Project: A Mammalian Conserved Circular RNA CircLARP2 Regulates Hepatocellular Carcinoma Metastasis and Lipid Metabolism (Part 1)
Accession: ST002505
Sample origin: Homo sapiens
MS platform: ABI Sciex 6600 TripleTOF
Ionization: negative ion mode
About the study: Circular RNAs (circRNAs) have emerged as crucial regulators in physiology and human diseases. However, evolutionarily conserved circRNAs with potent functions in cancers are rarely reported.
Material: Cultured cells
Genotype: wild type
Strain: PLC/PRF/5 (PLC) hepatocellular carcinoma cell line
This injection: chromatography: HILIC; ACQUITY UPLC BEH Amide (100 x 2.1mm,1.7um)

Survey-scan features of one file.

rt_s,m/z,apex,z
4,231.946,2.4e3,-
4,227.200,1.1e3,-
4,219.179,1.1e3,-
4,183.141,2.2e3,-
4,239.126,1.2e3,-
4,223.032,1.0e3,-
5,166.050,1.0e3,-
6,220.145,1.8e3,-
7,183.002,1.3e3,-
8,231.939,2.0e3,-
9,220.149,1.6e3,-
9,158.129,1.8e3,-
9,239.130,1.1e3,-
10,223.025,1.6e3,-
10,166.014,1.1e3,-
10,199.169,2.5e3,-
10,283.261,2.0e3,-
11,138.021,2.6e3,-
11,305.076,1.9e3,-
11,241.217,1.0e3,-
12,231.945,2.2e3,-
12,239.126,1.2e3,-
13,283.264,2.1e3,1
14,248.970,3.3e3,-
14,250.145,1.7e3,1
14,223.031,1.0e3,-
14,119.946,1.4e3,-
14,196.010,1.3e3,-
15,213.055,2.9e3,-
15,183.138,2.3e3,-
15,154.946,1.5e3,-
15,220.146,1.9e3,-
15,166.014,1.1e3,-
16,219.173,1.3e3,-
16,233.154,3.3e3,-
16,199.172,2.3e3,-
16,135.971,3.4e3,-
16,231.940,2.0e3,-
17,171.139,7.9e3,-
17,223.026,1.3e3,-
18,89.024,1.4e3,-
18,119.948,1.1e3,-
19,199.169,2.4e3,-
19,154.947,1.6e3,-
20,664.068,1.1e3,-
20,62.986,1.0e3,-
20,100.946,7.3e3,-
20,82.954,2.5e3,-
20,235.098,1.8e3,-
20,219.176,1.3e3,-
20,87.008,1.1e3,-
20,574.251,1.0e3,-
21,283.110,7.4e3,1
21,239.064,2.4e3,1
21,235.102,1.5e3,-
21,221.083,1.5e3,-
22,692.118,3.1e3,1
22,188.987,2.5e3,-
22,179.998,1.8e3,-
22,260.957,1.8e3,-
22,117.930,1.4e3,-
22,143.901,1.2e3,-
22,321.208,7.3e3,-
22,197.020,4.7e3,-
22,201.022,4.2e3,-
22,349.242,3.6e3,-
22,257.050,2.3e3,-
22,271.983,1.8e3,-
22,96.959,1.7e3,-
22,211.035,1.1e3,-
23,172.991,6.9e3,-
23,338.207,5.0e3,-
23,378.154,3.6e3,-
23,248.975,2.8e3,-
23,422.225,2.7e3,-
23,550.281,2.2e3,1
23,347.151,2.2e3,-
23,279.162,1.8e3,-
23,107.050,1.7e3,-
23,366.098,1.7e3,-
23,217.020,1.6e3,-
23,423.221,1.4e3,-
23,148.027,1.0e3,-
24,213.149,8.2e3,1
24,186.045,6.2e3,-
24,203.001,3.4e3,-
24,558.262,2.3e3,-
24,395.246,1.8e3,-
24,463.292,1.8e3,-
24,188.043,1.7e3,-
24,257.140,1.2e3,-
24,425.258,9.4e3,1
24,423.281,1.8e3,-
24,279.066,1.6e3,-
24,437.257,1.3e3,-
25,447.087,4.3e3,1
25,273.043,3.5e3,-
25,138.019,2.5e3,-
25,263.129,1.8e3,-
25,220.146,1.4e3,-
25,283.264,1.3e3,-
26,410.161,6.6e3,1
26,213.963,6.4e3,-
26,349.202,5.2e3,-
26,469.282,4.3e3,-
26,342.199,4.0e3,-
26,393.170,2.6e3,-
26,315.136,2.1e3,-
26,279.127,2.1e3,-
26,432.278,1.7e3,-
26,226.016,1.5e3,-
26,152.038,1.2e3,-
26,250.143,4.8e3,-
26,281.136,1.3e3,-
26,416.047,1.2e3,-
26,281.063,1.2e3,-
26,385.139,1.0e3,-
27,277.016,6.4e3,-
27,818.487,4.9e3,1
27,396.146,4.8e3,-
27,562.571,3.5e3,1
27,699.474,2.5e3,1
27,369.128,2.3e3,-
27,323.168,1.5e3,-
27,915.608,1.1e3,-
27,568.365,1.1e3,-
28,695.313,8.6e3,1
28,459.323,6.8e3,1
28,671.269,4.4e3,-
28,563.339,1.8e3,-
28,581.353,1.7e3,-
28,447.144,1.6e3,-
28,68.786,5.7e3,-
28,290.895,5.4e3,-
28,112.639,4.3e3,-
28,264.935,2.5e3,-
28,246.803,2.1e3,-
28,224.803,1.9e3,-
29,403.267,8.1e3,1
29,312.169,4.5e3,-
29,132.049,3.3e3,-
29,508.278,2.8e3,-
29,134.894,2.5e3,-
29,170.943,1.8e3,-
29,547.266,1.6e3,-
29,376.971,1.4e3,-
29,146.908,1.3e3,-
29,283.110,5.1e3,-
29,136.863,4.9e3,-
29,125.899,2.4e3,-
29,655.425,2.1e3,1
29,116.907,1.9e3,-
29,238.091,1.7e3,-
29,643.418,1.1e3,-
30,223.030,9.6e3,-
30,153.022,7.4e3,-
30,159.065,5.9e3,-
30,130.066,5.0e3,-
30,580.337,4.7e3,-
30,123.901,3.0e3,-
30,646.349,2.6e3,-
30,319.230,2.2e3,-
30,220.084,1.8e3,-
31,277.184,9.1e3,-
31,543.293,7.6e3,1
31,275.168,4.3e3,-
31,445.353,3.5e3,-
31,572.486,2.1e3,-
31,327.179,2.1e3,-
31,217.015,2.0e3,-
31,186.116,1.2e3,-
31,119.946,1.0e3,-
32,297.247,8.9e3,-
32,289.090,7.0e3,-
32,66.959,5.3e3,-
32,219.106,4.6e3,-
32,653.304,4.1e3,-
32,114.936,3.8e3,-
32,381.237,3.4e3,-
32,100.933,2.9e3,-
32,199.041,2.1e3,-
32,138.017,9.2e3,-
32,96.960,6.6e3,-
32,227.129,5.9e3,-
32,199.008,3.9e3,-
32,164.022,2.2e3,-
32,165.042,1.8e3,-
32,432.280,1.5e3,-
33,138.019,9.4e3,-
33,144.044,9.3e3,-
33,185.030,7.8e3,-
33,429.078,6.5e3,-
33,227.200,6.4e3,-
33,79.957,5.3e3,-
33,282.381,5.3e3,-
33,537.323,3.1e3,-
33,435.244,2.8e3,-
33,297.282,2.5e3,-
33,666.059,1.5e3,-
33,197.155,1.4e3,-
